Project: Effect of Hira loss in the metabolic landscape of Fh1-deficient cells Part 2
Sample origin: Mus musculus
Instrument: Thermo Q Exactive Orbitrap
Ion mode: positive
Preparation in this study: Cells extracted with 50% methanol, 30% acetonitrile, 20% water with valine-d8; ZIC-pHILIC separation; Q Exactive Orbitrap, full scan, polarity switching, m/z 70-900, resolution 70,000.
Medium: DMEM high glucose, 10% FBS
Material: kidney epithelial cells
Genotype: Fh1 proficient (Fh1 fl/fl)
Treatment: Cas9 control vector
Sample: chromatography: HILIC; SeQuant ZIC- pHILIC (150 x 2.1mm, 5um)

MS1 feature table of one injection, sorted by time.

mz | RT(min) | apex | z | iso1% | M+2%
180.081 | 1.75 | 1.7e5 | - | - | -
161.092 | 1.75 | 1.7e5 | - | - | -
196.064 | 1.75 | 1.7e5 | - | - | -
408.209 | 1.75 | 1.4e5 | - | - | -
176.092 | 1.75 | 1.4e5 | - | - | -
116.107 | 1.75 | 1.3e5 | - | - | -
439.211 | 1.75 | 1.2e5 | - | - | -
88.076 | 1.78 | 8.0e5 | - | - | -
130.050 | 1.78 | 7.3e5 | - | - | -
146.081 | 1.78 | 5.0e5 | - | - | -
401.195 | 1.78 | 2.8e5 | - | - | -
170.092 | 1.78 | 2.2e5 | - | - | -
146.980 | 1.78 | 2.1e5 | - | - | -
162.076 | 1.78 | 1.7e5 | - | - | -
112.087 | 1.78 | 1.7e5 | - | - | -
302.305 | 1.78 | 1.6e5 | - | - | -
177.054 | 1.78 | 1.6e5 | - | - | -
139.050 | 1.78 | 1.4e5 | - | - | -
112.112 | 1.78 | 1.3e5 | - | - | -
213.094 | 1.80 | 5.2e5 | - | - | -
90.091 | 1.80 | 3.5e5 | - | - | -
128.071 | 1.80 | 2.1e5 | - | - | -
511.377 | 1.80 | 2.0e5 | - | - | -
424.186 | 1.80 | 1.6e5 | - | - | -
203.103 | 1.82 | 4.2e5 | - | - | -
382.200 | 1.82 | 3.5e5 | - | - | -
167.093 | 1.82 | 2.8e5 | - | - | -
120.066 | 1.82 | 2.4e5 | - | - | -
101.071 | 1.82 | 1.6e5 | - | - | -
294.155 | 1.82 | 1.4e5 | - | - | -
212.087 | 1.84 | 8.3e5 | - | - | -
212.084 | 1.84 | 7.4e5 | - | - | -
332.999 | 1.84 | 2.8e5 | - | - | -
132.065 | 1.84 | 2.6e5 | - | - | -
344.034 | 1.84 | 2.1e5 | - | - | -
345.087 | 1.84 | 2.1e5 | - | - | -
212.112 | 1.84 | 1.7e5 | - | - | -
212.076 | 1.84 | 1.4e5 | - | - | -
227.139 | 1.84 | 1.3e5 | - | - | -
315.158 | 1.86 | 9.0e5 | 1 | 15 | -
141.113 | 1.86 | 8.8e5 | - | - | -
423.183 | 1.86 | 8.8e5 | - | - | -
212.081 | 1.86 | 3.3e5 | - | - | -
129.139 | 1.86 | 3.2e5 | - | - | -
216.066 | 1.86 | 2.7e5 | - | - | -
203.223 | 1.86 | 2.2e5 | - | - | -
164.067 | 1.86 | 1.4e5 | - | - | -
147.076 | 1.86 | 1.4e5 | - | - | -
297.148 | 1.86 | 1.2e5 | - | - | -
186.076 | 1.86 | 1.2e5 | - | - | -
102.128 | 1.88 | 1.5e6 | - | - | -
157.170 | 1.88 | 3.3e5 | - | - | -
171.076 | 1.88 | 2.8e5 | - | - | -
212.033 | 1.88 | 1.3e5 | - | - | -
90.055 | 1.88 | 1.2e5 | - | - | -
326.378 | 1.90 | 7.7e5 | 1 | 25 | -
144.982 | 1.90 | 4.7e5 | - | - | -
332.005 | 1.90 | 2.9e5 | - | - | -
656.252 | 1.90 | 2.6e5 | - | - | -
212.065 | 1.90 | 1.9e5 | - | - | -
186.132 | 1.90 | 1.8e5 | - | - | -
212.128 | 1.90 | 1.5e5 | - | - | -
427.154 | 1.90 | 1.3e5 | - | - | -
461.139 | 1.90 | 1.2e5 | - | - | -
445.165 | 1.92 | 1.1e6 | 1 | 16 | -
250.051 | 1.92 | 5.8e5 | - | - | -
253.154 | 1.92 | 4.5e5 | - | - | -
261.144 | 1.94 | 4.4e5 | - | - | -
141.066 | 1.94 | 2.8e5 | - | - | -
134.027 | 1.94 | 1.8e5 | - | - | -
275.103 | 1.94 | 1.4e5 | - | - | -
262.165 | 1.94 | 1.4e5 | - | - | -
332.331 | 1.94 | 1.4e5 | - | - | -
128.953 | 1.96 | 1.9e5 | - | - | -
173.128 | 1.98 | 1.8e5 | - | - | -
110.060 | 1.98 | 1.7e5 | - | - | -
256.175 | 1.98 | 1.3e5 | - | - | -
185.128 | 2.05 | 1.6e6 | - | - | -
114.055 | 2.05 | 2.1e5 | - | - | -
219.097 | 2.05 | 1.7e5 | - | - | -
101.107 | 2.05 | 1.2e5 | - | - | -
247.227 | 2.07 | 1.2e5 | - | - | -
146.027 | 2.09 | 6.9e5 | - | - | -
98.984 | 2.09 | 5.7e5 | - | - | -
208.133 | 2.09 | 1.3e5 | - | - | -
98.984 | 2.19 | 5.1e5 | - | - | -
347.170 | 2.32 | 2.9e5 | - | - | -
276.196 | 2.42 | 4.7e5 | - | - | -
329.159 | 2.42 | 1.5e5 | - | - | -
332.185 | 2.49 | 2.8e5 | - | - | -
222.170 | 2.49 | 1.6e5 | - | - | -
383.217 | 2.51 | 6.2e5 | - | - | -
272.258 | 2.51 | 2.0e5 | - | - | -
404.236 | 2.53 | 2.7e5 | - | - | -
354.285 | 2.53 | 2.4e5 | - | - | -
482.405 | 2.53 | 1.5e5 | - | - | -
300.201 | 2.55 | 2.9e5 | - | - | -
288.150 | 2.55 | 2.4e5 | 1 | 23 | -
521.336 | 2.55 | 2.0e5 | - | - | -
433.284 | 2.55 | 1.9e5 | - | - | -
438.379 | 2.55 | 1.8e5 | - | - | -
305.159 | 2.55 | 1.5e5 | - | - | -
251.176 | 2.55 | 1.2e5 | - | - | -
350.326 | 2.55 | 1.2e5 | - | - | -
273.167 | 2.55 | 1.2e5 | - | - | -
136.076 | 2.57 | 8.7e5 | - | - | -
476.306 | 2.57 | 7.7e5 | - | - | -
136.022 | 2.57 | 5.6e5 | - | - | -
98.984 | 2.57 | 4.5e5 | - | - | -
365.207 | 2.57 | 2.8e5 | 1 | 28 | -
361.222 | 2.57 | 1.7e5 | - | - | -
537.166 | 2.57 | 1.4e5 | - | - | -
242.284 | 2.57 | 1.3e5 | - | - | -
748.526 | 2.57 | 1.2e5 | - | - | -
403.232 | 2.59 | 1.2e6 | - | - | -
400.244 | 2.59 | 1.2e6 | 1 | 22 | -
151.096 | 2.59 | 9.2e5 | - | - | -
257.149 | 2.59 | 4.7e5 | - | - | -
564.359 | 2.59 | 4.5e5 | 1 | 31 | -
125.084 | 2.59 | 2.7e5 | - | - | -
168.123 | 2.59 | 2.4e5 | - | - | -
608.385 | 2.59 | 2.3e5 | - | - | -
652.411 | 2.59 | 1.7e5 | - | - | -
394.353 | 2.59 | 1.6e5 | - | - | -
370.234 | 2.59 | 1.3e5 | - | - | -
283.175 | 2.59 | 1.3e5 | - | - | -
302.305 | 2.61 | 1.5e6 | 1 | 21 | -
522.355 | 2.61 | 1.5e6 | 1 | 27 | -
144.982 | 2.61 | 1.3e6 | - | - | -
313.176 | 2.61 | 9.7e5 | - | - | -
388.254 | 2.61 | 8.2e5 | 1 | 16 | -
524.371 | 2.61 | 7.9e5 | 1 | 35 | -
520.332 | 2.61 | 6.5e5 | - | - | -
146.980 | 2.61 | 6.0e5 | - | - | -
502.293 | 2.61 | 4.9e5 | - | - | -
288.253 | 2.61 | 4.6e5 | - | - | -
193.134 | 2.61 | 4.1e5 | - | - | -
482.324 | 2.61 | 3.9e5 | - | - | -
431.198 | 2.61 | 3.3e5 | - | - | -
480.308 | 2.61 | 3.3e5 | - | - | -
438.298 | 2.61 | 3.2e5 | - | - | -
526.293 | 2.61 | 2.8e5 | - | - | -
151.032 | 2.61 | 2.7e5 | - | - | -
240.170 | 2.61 | 2.5e5 | - | - | -
466.329 | 2.61 | 2.1e5 | - | - | -
108.081 | 2.61 | 1.7e5 | - | - | -
264.124 | 2.61 | 1.6e5 | - | - | -
388.197 | 2.61 | 1.5e5 | - | - | -
518.322 | 2.61 | 1.4e5 | - | - | -
494.324 | 2.63 | 1.2e6 | 1 | 24 | -
214.253 | 2.63 | 1.0e6 | - | - | -
432.280 | 2.63 | 9.4e5 | - | - | -
256.165 | 2.63 | 7.2e5 | - | - | -
482.360 | 2.63 | 7.1e5 | 1 | 28 | -
318.300 | 2.63 | 6.0e5 | - | - | -
343.295 | 2.63 | 5.9e5 | - | - | -
468.308 | 2.63 | 5.8e5 | - | - | -
344.228 | 2.63 | 5.4e5 | - | - | -
404.187 | 2.63 | 4.3e5 | 1 | 29 | -
316.284 | 2.63 | 4.1e5 | - | - | -
244.191 | 2.63 | 3.2e5 | - | - | -
477.271 | 2.63 | 3.1e5 | - | - | -
299.306 | 2.63 | 2.9e5 | - | - | -
231.170 | 2.63 | 2.6e5 | - | - | -
111.055 | 2.63 | 2.2e5 | - | - | -
274.274 | 2.63 | 2.1e5 | - | - | -
156.138 | 2.63 | 1.6e5 | - | - | -
155.118 | 2.63 | 1.2e5 | - | - | -
145.032 | 2.65 | 1.5e6 | - | - | -
203.139 | 2.65 | 1.3e6 | - | - | -
122.096 | 2.65 | 1.3e6 | - | - | -
190.090 | 2.65 | 1.2e6 | - | - | -
233.150 | 2.65 | 1.1e6 | - | - | -
284.295 | 2.65 | 1.1e6 | 1 | 21 | -
210.079 | 2.65 | 1.1e6 | - | - | -
394.189 | 2.65 | 1.0e6 | - | - | -
226.180 | 2.65 | 9.7e5 | - | - | -
161.092 | 2.65 | 9.2e5 | - | - | -
190.053 | 2.65 | 9.2e5 | - | - | -
260.185 | 2.65 | 8.9e5 | - | - | -
253.128 | 2.65 | 8.6e5 | - | - | -
314.180 | 2.65 | 8.3e5 | - | - | -
306.181 | 2.65 | 8.3e5 | - | - | -
127.087 | 2.65 | 7.2e5 | - | - | -
193.108 | 2.65 | 6.6e5 | - | - | -
261.121 | 2.65 | 6.4e5 | - | - | -
170.117 | 2.65 | 6.1e5 | - | - | -
237.123 | 2.65 | 5.0e5 | - | - | -
188.128 | 2.65 | 4.9e5 | - | - | -
334.295 | 2.65 | 4.2e5 | - | - | -
165.113 | 2.65 | 4.1e5 | - | - | -
280.166 | 2.65 | 4.0e5 | - | - | -
286.310 | 2.65 | 3.8e5 | - | - | -
187.108 | 2.65 | 3.8e5 | - | - | -
601.335 | 2.65 | 3.3e5 | - | - | -
183.102 | 2.65 | 3.2e5 | - | - | -
97.040 | 2.65 | 3.1e5 | - | - | -
116.071 | 2.65 | 3.0e5 | - | - | -
102.055 | 2.65 | 2.7e5 | - | - | -
399.213 | 2.65 | 2.7e5 | - | - | -
225.123 | 2.65 | 2.7e5 | - | - | -
154.086 | 2.65 | 2.7e5 | - | - | -
86.096 | 2.65 | 2.6e5 | - | - | -
142.086 | 2.65 | 2.6e5 | - | - | -
142.123 | 2.65 | 2.2e5 | - | - | -
180.102 | 2.65 | 2.2e5 | - | - | -
186.221 | 2.65 | 2.1e5 | - | - | -
227.139 | 2.65 | 2.1e5 | - | - | -
477.310 | 2.65 | 2.0e5 | - | - | -
240.136 | 2.65 | 1.9e5 | - | - | -
330.202 | 2.65 | 1.9e5 | - | - | -
125.071 | 2.65 | 1.8e5 | - | - | -
174.112 | 2.65 | 1.8e5 | - | - | -
143.081 | 2.65 | 1.8e5 | - | - | -
264.143 | 2.65 | 1.7e5 | - | - | -
129.102 | 2.65 | 1.6e5 | - | - | -
268.154 | 2.65 | 1.5e5 | - | - | -
526.431 | 2.65 | 1.4e5 | - | - | -
80.049 | 2.65 | 1.4e5 | - | - | -
112.076 | 2.65 | 1.4e5 | - | - | -
128.107 | 2.65 | 1.3e5 | - | - | -
186.112 | 2.65 | 1.3e5 | - | - | -
509.185 | 2.67 | 1.3e6 | - | - | -
209.102 | 2.67 | 1.1e6 | - | - | -
430.389 | 2.67 | 8.2e5 | 1 | 41 | -
215.139 | 2.67 | 6.9e5 | - | - | -
428.373 | 2.67 | 4.8e5 | - | - | -
81.045 | 2.67 | 3.4e5 | - | - | -
342.202 | 2.67 | 3.2e5 | - | - | -
272.185 | 2.67 | 3.0e5 | - | - | -
157.097 | 2.67 | 2.8e5 | - | - | -
140.082 | 2.67 | 2.8e5 | - | - | -
274.139 | 2.67 | 2.7e5 | - | - | -
198.112 | 2.67 | 2.4e5 | - | - | -
342.373 | 2.67 | 2.3e5 | - | - | -
112.087 | 2.67 | 2.3e5 | - | - | -
98.071 | 2.67 | 2.0e5 | - | - | -
422.184 | 2.67 | 1.7e5 | - | - | -
409.244 | 2.67 | 1.5e5 | - | - | -
269.161 | 2.67 | 1.3e5 | - | - | -
168.066 | 2.70 | 1.0e6 | - | - | -
402.358 | 2.70 | 6.4e5 | - | - | -
254.160 | 2.70 | 4.8e5 | - | - | -
139.050 | 2.70 | 2.5e5 | - | - | -
156.102 | 2.70 | 2.0e5 | - | - | -
171.078 | 2.72 | 1.4e6 | - | - | -
124.076 | 2.72 | 8.1e5 | - | - | -
347.141 | 2.72 | 6.9e5 | - | - | -
120.081 | 2.72 | 6.7e5 | - | - | -
98.984 | 2.72 | 5.5e5 | - | - | -
244.154 | 2.72 | 2.1e5 | - | - | -
229.061 | 2.72 | 2.1e5 | - | - | -
193.096 | 2.72 | 2.0e5 | - | - | -
105.074 | 2.72 | 1.9e5 | - | - | -
138.055 | 2.72 | 1.4e5 | - | - | -
440.149 | 2.72 | 1.2e5 | - | - | -
203.102 | 2.74 | 4.2e5 | - | - | -
266.139 | 2.74 | 2.8e5 | - | - | -
158.081 | 2.76 | 3.1e5 | - | - | -
170.056 | 2.76 | 2.8e5 | - | - | -
170.020 | 2.76 | 2.5e5 | - | - | -
486.281 | 2.76 | 1.5e5 | - | - | -
146.165 | 2.78 | 1.2e6 | - | - | -
88.076 | 2.78 | 7.9e5 | - | - | -
90.091 | 2.78 | 3.5e5 | - | - | -
160.097 | 2.78 | 2.1e5 | - | - | -
128.071 | 2.78 | 1.8e5 | - | - | -
130.050 | 2.80 | 1.2e6 | 1 | 10 | -
95.060 | 2.80 | 3.1e5 | - | - | -
157.170 | 2.80 | 2.7e5 | - | - | -
137.046 | 2.80 | 2.5e5 | - | - | -
309.326 | 2.82 | 2.3e5 | 1 | 32 | -
233.152 | 2.82 | 2.1e5 | - | - | -
99.055 | 2.82 | 1.8e5 | - | - | -
173.081 | 2.82 | 1.2e5 | - | - | -
85.027 | 2.82 | 1.2e5 | - | - | -
232.145 | 2.87 | 3.0e5 | - | - | -
109.076 | 2.87 | 1.2e5 | - | - | -
377.145 | 2.89 | 2.8e5 | - | - | -
325.321 | 2.89 | 2.6e5 | - | - | -
346.031 | 2.91 | 2.2e5 | - | - | -
151.061 | 2.91 | 2.0e5 | - | - | -
283.103 | 2.91 | 1.8e5 | - | - | -
129.139 | 2.91 | 1.5e5 | - | - | -
208.118 | 2.93 | 5.3e5 | - | - | -
220.209 | 2.97 | 1.8e5 | - | - | -
98.984 | 2.99 | 6.2e5 | - | - | -
258.074 | 2.99 | 3.1e5 | - | - | -
323.181 | 2.99 | 2.9e5 | - | - | -
212.104 | 2.99 | 2.4e5 | - | - | -
202.107 | 3.01 | 1.6e6 | 1 | 13 | -
453.187 | 3.01 | 9.0e5 | 1 | 22 | -
461.210 | 3.01 | 8.3e5 | 1 | 21 | -
184.097 | 3.01 | 5.9e5 | - | - | -
221.115 | 3.01 | 3.2e5 | - | - | -
174.992 | 3.01 | 2.2e5 | - | - | -
264.082 | 3.01 | 1.4e5 | - | - | -
88.022 | 3.01 | 1.4e5 | - | - | -
390.223 | 3.01 | 1.3e5 | - | - | -
405.200 | 3.03 | 2.0e5 | - | - | -
175.108 | 3.03 | 1.6e5 | - | - | -
163.054 | 3.03 | 1.5e5 | - | - | -
480.231 | 3.03 | 1.3e5 | - | - | -
182.048 | 3.08 | 1.8e5 | - | - | -
361.222 | 3.08 | 1.3e5 | - | - | -
114.091 | 3.10 | 1.2e6 | - | - | -
281.295 | 3.10 | 3.8e5 | - | - | -
268.104 | 3.12 | 7.9e5 | 1 | 11 | -
132.066 | 3.12 | 5.1e5 | - | - | -
90.055 | 3.12 | 2.8e5 | - | - | -
255.145 | 3.12 | 1.7e5 | - | - | -
257.113 | 3.12 | 1.3e5 | - | - | -
251.077 | 3.14 | 5.4e5 | 1 | 12 | -
137.046 | 3.14 | 3.5e5 | - | - | -
212.105 | 3.14 | 3.0e5 | - | - | -
100.112 | 3.14 | 2.4e5 | - | - | -
216.066 | 3.14 | 2.3e5 | - | - | -
164.092 | 3.14 | 1.8e5 | - | - | -
182.056 | 3.16 | 1.8e5 | - | - | -
282.191 | 3.16 | 1.2e5 | - | - | -
207.113 | 3.18 | 1.4e6 | - | - | -
315.158 | 3.18 | 5.1e5 | 1 | 13 | -
258.108 | 3.18 | 3.3e5 | - | - | -
162.112 | 3.18 | 1.5e5 | - | - | -
112.051 | 3.20 | 5.1e5 | - | - | -
165.076 | 3.20 | 2.0e5 | - | - | -
409.175 | 3.22 | 2.8e5 | - | - | -
138.066 | 3.22 | 2.5e5 | - | - | -
446.168 | 3.22 | 2.1e5 | - | - | -
176.092 | 3.22 | 2.0e5 | - | - | -
180.077 | 3.22 | 1.9e5 | - | - | -
182.102 | 3.22 | 1.8e5 | - | - | -
197.128 | 3.22 | 1.7e5 | - | - | -
205.119 | 3.22 | 1.4e5 | - | - | -
171.076 | 3.25 | 8.9e5 | 1 | 9 | 6
146.081 | 3.27 | 8.3e5 | 1 | 10 | -
86.060 | 3.27 | 6.7e5 | - | - | -
212.091 | 3.27 | 5.7e5 | - | - | -
200.172 | 3.27 | 1.6e5 | - | - | -
347.149 | 3.29 | 7.1e5 | 1 | 13 | -
137.059 | 3.29 | 6.3e5 | - | - | -
88.076 | 3.29 | 5.9e5 | - | - | -
114.055 | 3.29 | 3.1e5 | - | - | -
126.066 | 3.29 | 2.1e5 | - | - | -
246.144 | 3.29 | 1.7e5 | - | - | -
192.087 | 3.29 | 1.4e5 | - | - | -
212.081 | 3.29 | 1.2e5 | - | - | -
215.139 | 3.31 | 6.1e5 | 1 | 17 | -
427.154 | 3.31 | 1.3e5 | - | - | -
98.984 | 3.33 | 5.9e5 | - | - | -
114.091 | 3.35 | 1.2e6 | - | - | -
210.123 | 3.35 | 2.2e5 | - | - | -
106.086 | 3.35 | 1.8e5 | - | - | -
114.055 | 3.37 | 5.6e5 | - | - | -
114.061 | 3.37 | 3.5e5 | - | - | -
138.055 | 3.37 | 1.4e5 | - | - | -
96.044 | 3.37 | 1.3e5 | - | - | -
114.033 | 3.39 | 1.6e5 | - | - | -
193.159 | 3.39 | 1.2e5 | - | - | -
114.077 | 3.41 | 2.2e5 | - | - | -
86.071 | 3.43 | 2.0e5 | - | - | -
440.067 | 3.43 | 1.5e5 | - | - | -
155.093 | 3.43 | 1.2e5 | - | - | -
115.063 | 3.46 | 1.2e6 | - | - | -
496.276 | 3.46 | 2.0e5 | - | - | -
516.291 | 3.46 | 1.3e5 | - | - | -
241.154 | 3.48 | 8.9e5 | 1 | 18 | -
136.048 | 3.48 | 7.3e5 | - | - | -
229.155 | 3.48 | 3.8e5 | - | - | -
352.198 | 3.48 | 3.5e5 | - | - | -
131.049 | 3.48 | 1.7e5 | - | - | -
442.064 | 3.48 | 1.6e5 | - | - | -
347.136 | 3.48 | 1.4e5 | - | - | -
247.227 | 3.48 | 1.3e5 | - | - | -
166.073 | 3.50 | 1.0e6 | - | - | -
158.118 | 3.50 | 6.1e5 | - | - | -
136.022 | 3.50 | 3.8e5 | - | - | -
307.143 | 3.50 | 3.2e5 | - | - | -
114.079 | 3.50 | 2.6e5 | - | - | -
180.159 | 3.50 | 1.8e5 | - | - | -
288.225 | 3.50 | 1.4e5 | - | - | -
228.269 | 3.50 | 1.2e5 | - | - | -
146.118 | 3.52 | 1.8e5 | - | - | -
189.073 | 3.52 | 1.7e5 | - | - | -
177.069 | 3.52 | 1.6e5 | - | - | -
114.055 | 3.54 | 1.4e6 | 1 | 6 | -
114.069 | 3.54 | 6.6e5 | - | - | -
302.305 | 3.54 | 4.3e5 | 1 | 32 | -
137.046 | 3.54 | 3.7e5 | - | - | -
301.293 | 3.54 | 1.9e5 | - | - | -
445.666 | 3.54 | 1.7e5 | - | - | -
342.202 | 3.54 | 1.5e5 | - | - | -
91.053 | 3.56 | 1.5e5 | - | - | -
704.522 | 3.56 | 1.4e5 | - | - | -
294.154 | 3.58 | 5.0e5 | - | - | -
394.189 | 3.58 | 2.3e5 | - | - | -
810.597 | 3.58 | 1.4e5 | - | - | -
212.062 | 3.58 | 1.4e5 | - | - | -
120.075 | 3.60 | 9.2e5 | - | - | -
300.289 | 3.60 | 7.5e5 | - | - | -
